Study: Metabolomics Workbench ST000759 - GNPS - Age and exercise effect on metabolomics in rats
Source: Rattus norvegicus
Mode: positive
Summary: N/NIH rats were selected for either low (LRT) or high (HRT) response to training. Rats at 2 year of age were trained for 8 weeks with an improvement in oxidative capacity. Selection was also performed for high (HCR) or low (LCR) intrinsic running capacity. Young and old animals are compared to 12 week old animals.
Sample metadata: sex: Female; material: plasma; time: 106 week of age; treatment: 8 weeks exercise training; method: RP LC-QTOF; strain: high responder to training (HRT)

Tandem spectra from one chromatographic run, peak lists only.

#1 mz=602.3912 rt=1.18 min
184.073 = 15, 526.324 = 7, 544.338 = 100, 602.390 = 14

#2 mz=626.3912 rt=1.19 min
184.072 = 12, 550.325 = 6, 568.337 = 100, 626.390 = 13

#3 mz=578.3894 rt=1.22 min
184.073 = 16, 502.325 = 6, 520.338 = 100, 578.389 = 15

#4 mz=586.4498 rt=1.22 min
89.059 = 2, 133.087 = 6, 177.111 = 3, 221.139 = 2, 265.162 = 2, 327.199 = 1, 371.231 = 1, 415.227 = 1, 415.252 = 18, 445.234 = 1, 504.304 = 2, 523.219 = 1, 530.235 = 1, 531.252 = 1, 566.296 = 1, 566.324 = 2, 568.336 = 1, 569.323 = 1, 569.414 = 5, 569.436 = 2, 569.784 = 1, 582.281 = 1, 582.296 = 1, 586.449 = 100

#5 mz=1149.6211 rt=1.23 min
523.219 = 2, 542.317 = 1, 544.332 = 1, 547.222 = 2, 566.319 = 1, 582.292 = 10, 590.322 = 1, 606.293 = 11, 630.185 = 1, 671.450 = 1, 1089.586 = 1, 1116.575 = 1, 1118.642 = 1, 1119.577 = 1, 1145.972 = 1, 1149.623 = 100

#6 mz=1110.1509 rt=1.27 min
104.108 = 4, 483.244 = 8, 507.251 = 20, 508.240 = 3, 531.251 = 11, 532.243 = 2, 542.316 = 30, 543.327 = 6, 566.321 = 58, 567.323 = 14, 590.318 = 33, 591.305 = 4, 591.327 = 6, 1062.664 = 4, 1085.644 = 20, 1086.666 = 18, 1110.148 = 100

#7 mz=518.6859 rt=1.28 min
88.111 = 14, 124.999 = 14, 146.984 = 16, 184.071 = 65, 184.087 = 23, 313.272 = 94, 455.184 = 100, 459.255 = 88, 483.343 = 19, 495.330 = 9

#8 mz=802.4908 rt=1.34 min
483.245 = 30, 484.251 = 8, 518.321 = 8, 520.336 = 12, 542.319 = 100, 543.322 = 45, 544.338 = 10, 545.330 = 7, 545.351 = 4, 566.318 = 7, 567.328 = 5, 802.483 = 62

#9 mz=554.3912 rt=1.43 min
184.073 = 36, 478.329 = 5, 496.338 = 100, 554.390 = 17

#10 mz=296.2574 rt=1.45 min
87.047 = 3, 88.114 = 5, 100.113 = 2, 127.084 = 2, 149.024 = 42, 153.066 = 2, 166.007 = 6, 170.101 = 2, 184.019 = 4, 205.089 = 7, 212.108 = 3, 212.139 = 2, 213.121 = 2, 240.080 = 3, 254.152 = 9, 254.190 = 2, 279.136 = 2, 279.163 = 18, 279.186 = 5, 279.230 = 7, 296.259 = 100

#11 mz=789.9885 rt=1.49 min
104.108 = 3, 459.253 = 25, 496.329 = 6, 507.242 = 18, 518.322 = 83, 519.314 = 11, 534.294 = 3, 535.288 = 8, 566.321 = 36, 616.179 = 5, 789.984 = 100

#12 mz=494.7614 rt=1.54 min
104.112 = 29, 136.936 = 4, 184.071 = 76, 184.087 = 10, 229.002 = 16, 314.276 = 19, 431.189 = 100, 476.312 = 74, 477.208 = 8

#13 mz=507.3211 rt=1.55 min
104.107 = 7, 184.072 = 14, 313.273 = 3, 459.246 = 24, 462.278 = 7, 478.328 = 18, 496.339 = 71, 498.313 = 5, 507.322 = 100

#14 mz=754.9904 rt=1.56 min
184.073 = 7, 459.247 = 16, 478.330 = 7, 496.340 = 72, 518.321 = 100, 754.990 = 35

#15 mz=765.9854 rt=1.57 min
459.246 = 22, 518.319 = 100, 765.984 = 28

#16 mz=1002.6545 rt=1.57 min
496.339 = 10, 518.321 = 7, 991.671 = 42, 1002.656 = 100

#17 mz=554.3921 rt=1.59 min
184.073 = 14, 478.327 = 9, 496.338 = 100, 554.391 = 13

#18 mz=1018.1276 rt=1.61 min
104.107 = 2, 184.073 = 9, 478.327 = 3, 496.337 = 26, 497.336 = 2, 504.340 = 2, 510.351 = 1, 522.352 = 25, 523.357 = 1, 599.433 = 1, 625.453 = 1, 1018.131 = 100

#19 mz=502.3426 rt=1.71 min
104.106 = 4, 161.017 = 2, 313.275 = 4, 399.247 = 4, 405.358 = 8, 422.383 = 4, 443.276 = 35, 459.248 = 4, 502.347 = 100

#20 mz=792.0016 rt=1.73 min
459.249 = 11, 485.263 = 22, 518.322 = 43, 544.338 = 100, 591.366 = 9, 592.368 = 15, 774.570 = 5, 792.000 = 43

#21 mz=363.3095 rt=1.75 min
59.067 = 7, 89.063 = 18, 89.078 = 4, 107.072 = 4, 125.104 = 8, 133.084 = 28, 151.095 = 6, 195.122 = 92, 242.988 = 11, 303.178 = 5, 303.216 = 35, 363.306 = 100

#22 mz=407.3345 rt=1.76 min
88.112 = 34, 89.061 = 4, 89.119 = 10, 133.088 = 34, 135.095 = 5, 151.092 = 10, 155.007 = 13, 205.053 = 12, 239.150 = 100, 319.202 = 15, 324.206 = 11, 325.215 = 82, 347.176 = 47, 347.201 = 31, 407.332 = 88

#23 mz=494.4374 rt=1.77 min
88.113 = 47, 104.107 = 6, 132.141 = 3, 183.039 = 2, 184.072 = 21, 229.007 = 4, 379.081 = 3, 379.103 = 3, 388.185 = 3, 435.155 = 4, 435.168 = 6, 438.165 = 11, 459.279 = 4, 476.299 = 3, 476.323 = 3, 477.172 = 2, 477.198 = 4, 477.217 = 4, 477.290 = 2, 477.314 = 16, 477.357 = 2, 494.440 = 100

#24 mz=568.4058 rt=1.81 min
184.073 = 29, 492.344 = 5, 509.267 = 5, 510.354 = 100, 568.407 = 14

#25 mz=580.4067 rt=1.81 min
184.073 = 11, 504.343 = 6, 522.354 = 100, 580.406 = 16

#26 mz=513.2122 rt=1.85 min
457.151 = 100, 513.213 = 42

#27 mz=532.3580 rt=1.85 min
104.108 = 11, 146.982 = 9, 327.289 = 14, 473.263 = 100

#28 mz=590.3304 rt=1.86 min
100.112 = 3, 183.041 = 3, 229.003 = 14, 379.100 = 2, 435.169 = 53, 473.266 = 5, 491.230 = 19, 530.117 = 3, 531.253 = 11, 532.336 = 13, 590.322 = 100

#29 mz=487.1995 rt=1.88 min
219.053 = 12, 353.124 = 6, 428.275 = 1, 470.278 = 1, 487.199 = 100

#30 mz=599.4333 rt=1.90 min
319.194 = 100, 511.356 = 5, 512.359 = 12, 599.431 = 86

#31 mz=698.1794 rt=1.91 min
521.141 = 12, 594.169 = 18, 638.156 = 100, 656.166 = 5, 698.175 = 55

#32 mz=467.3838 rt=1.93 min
59.063 = 32, 221.119 = 2, 235.143 = 3, 236.157 = 4, 237.156 = 1, 255.163 = 1, 319.194 = 2, 320.186 = 2, 325.207 = 2, 333.163 = 2, 401.200 = 2, 407.258 = 5, 414.346 = 2, 450.383 = 2, 467.384 = 100

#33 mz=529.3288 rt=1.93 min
86.098 = 1, 104.108 = 9, 133.085 = 1, 135.090 = 1, 162.946 = 2, 184.070 = 1, 240.102 = 2, 296.049 = 1, 316.945 = 2, 327.203 = 1, 327.286 = 4, 328.210 = 2, 329.207 = 5, 330.209 = 3, 366.199 = 1, 433.205 = 1, 433.265 = 1, 445.202 = 5, 470.294 = 2, 473.128 = 8, 489.219 = 2, 490.778 = 2, 492.269 = 2, 492.291 = 1, 492.343 = 14, 499.792 = 5, 512.415 = 1, 529.327 = 100

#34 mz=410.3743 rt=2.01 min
59.063 = 41, 72.087 = 2, 85.103 = 2, 149.022 = 3, 151.075 = 3, 165.093 = 5, 166.096 = 2, 177.087 = 2, 192.110 = 2, 234.159 = 2, 266.177 = 3, 294.212 = 4, 308.229 = 3, 375.247 = 4, 375.260 = 2, 392.336 = 3, 393.343 = 2, 410.371 = 100

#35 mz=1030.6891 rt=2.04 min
104.109 = 2, 105.112 = 1, 473.258 = 1, 500.334 = 2, 500.356 = 1, 507.309 = 1, 510.340 = 4, 519.327 = 3, 521.298 = 1, 521.330 = 4, 532.330 = 10, 532.345 = 5, 542.312 = 3, 542.372 = 3, 542.394 = 3, 548.302 = 2, 632.377 = 1, 774.396 = 1, 867.455 = 1, 970.556 = 1, 1010.787 = 2, 1013.607 = 1, 1019.676 = 2, 1019.703 = 5, 1030.688 = 100

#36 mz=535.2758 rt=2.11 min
244.997 = 5, 279.227 = 6, 295.192 = 6, 321.031 = 7, 377.091 = 9, 378.095 = 15, 433.153 = 29, 434.156 = 100, 490.221 = 6, 524.366 = 6, 535.277 = 81

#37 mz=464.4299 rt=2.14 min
88.112 = 84, 292.301 = 40, 310.309 = 16, 390.279 = 7, 404.224 = 4, 446.298 = 10, 446.314 = 10, 447.122 = 5, 447.323 = 4, 464.433 = 100

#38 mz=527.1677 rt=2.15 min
184.072 = 34, 185.075 = 17, 186.077 = 21, 187.079 = 4, 223.047 = 2, 327.204 = 2, 398.059 = 2, 453.121 = 2, 454.119 = 3, 454.134 = 2, 457.148 = 4, 471.110 = 7, 509.369 = 5, 510.188 = 34, 510.404 = 3, 527.170 = 100

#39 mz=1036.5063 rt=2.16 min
397.198 = 6, 531.273 = 100, 546.349 = 4, 547.355 = 5, 548.298 = 48, 548.355 = 4, 1036.509 = 48

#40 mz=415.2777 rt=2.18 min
295.194 = 100, 355.217 = 15, 355.249 = 8, 415.280 = 31

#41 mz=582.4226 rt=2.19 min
184.073 = 34, 506.360 = 4, 524.369 = 100, 582.422 = 17

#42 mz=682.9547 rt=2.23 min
104.108 = 13, 262.078 = 7, 487.276 = 8, 546.369 = 8, 547.349 = 7, 547.368 = 4, 554.334 = 37, 554.836 = 98, 562.318 = 6, 605.183 = 9, 606.199 = 6, 623.203 = 5, 623.340 = 7, 635.195 = 4, 661.232 = 9, 664.264 = 7, 682.955 = 100

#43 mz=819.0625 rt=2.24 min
104.108 = 12, 162.952 = 4, 323.230 = 8, 447.218 = 12, 459.211 = 15, 459.236 = 12, 459.710 = 13, 478.255 = 4, 506.287 = 11, 510.767 = 55, 511.271 = 67, 525.357 = 3, 533.275 = 8, 562.314 = 79, 562.820 = 75, 563.330 = 3, 616.179 = 8, 690.437 = 22, 690.939 = 78, 819.051 = 100

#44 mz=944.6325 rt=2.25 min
104.107 = 5, 487.282 = 6, 488.281 = 2, 524.364 = 4, 546.353 = 36, 547.327 = 2, 547.355 = 9, 562.319 = 2, 737.439 = 3, 816.010 = 2, 816.510 = 12, 818.574 = 2, 840.532 = 12, 901.420 = 2, 901.457 = 3, 944.636 = 100

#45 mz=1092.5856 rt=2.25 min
503.241 = 5, 546.348 = 7, 562.324 = 100, 1092.601 = 25

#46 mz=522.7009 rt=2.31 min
86.099 = 6, 104.107 = 16, 124.998 = 7, 166.062 = 7, 184.072 = 100, 339.279 = 5, 341.310 = 5, 459.201 = 5, 504.346 = 33, 506.354 = 12

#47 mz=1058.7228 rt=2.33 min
524.370 = 14, 546.351 = 8, 1047.731 = 64, 1058.716 = 100

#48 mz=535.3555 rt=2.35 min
104.108 = 7, 184.073 = 11, 487.277 = 25, 490.315 = 7, 506.360 = 12, 524.369 = 100, 526.346 = 4, 535.355 = 53

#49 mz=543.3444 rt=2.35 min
86.098 = 1, 104.108 = 8, 162.945 = 1, 184.070 = 1, 192.955 = 1, 240.099 = 1, 316.951 = 1, 323.227 = 1, 329.204 = 1, 341.303 = 3, 447.214 = 1, 447.286 = 1, 459.217 = 4, 503.242 = 1, 504.801 = 1, 506.289 = 3, 506.358 = 12, 513.809 = 6, 541.616 = 1, 543.342 = 100

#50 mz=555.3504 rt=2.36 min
104.110 = 7, 184.073 = 25, 299.107 = 7, 321.035 = 6, 322.027 = 7, 377.092 = 6, 378.098 = 4, 434.153 = 11, 452.276 = 10, 520.339 = 7, 522.355 = 6, 523.357 = 11, 538.194 = 24, 538.347 = 100, 555.350 = 94

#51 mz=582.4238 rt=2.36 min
184.073 = 11, 506.359 = 8, 524.369 = 100, 582.422 = 14
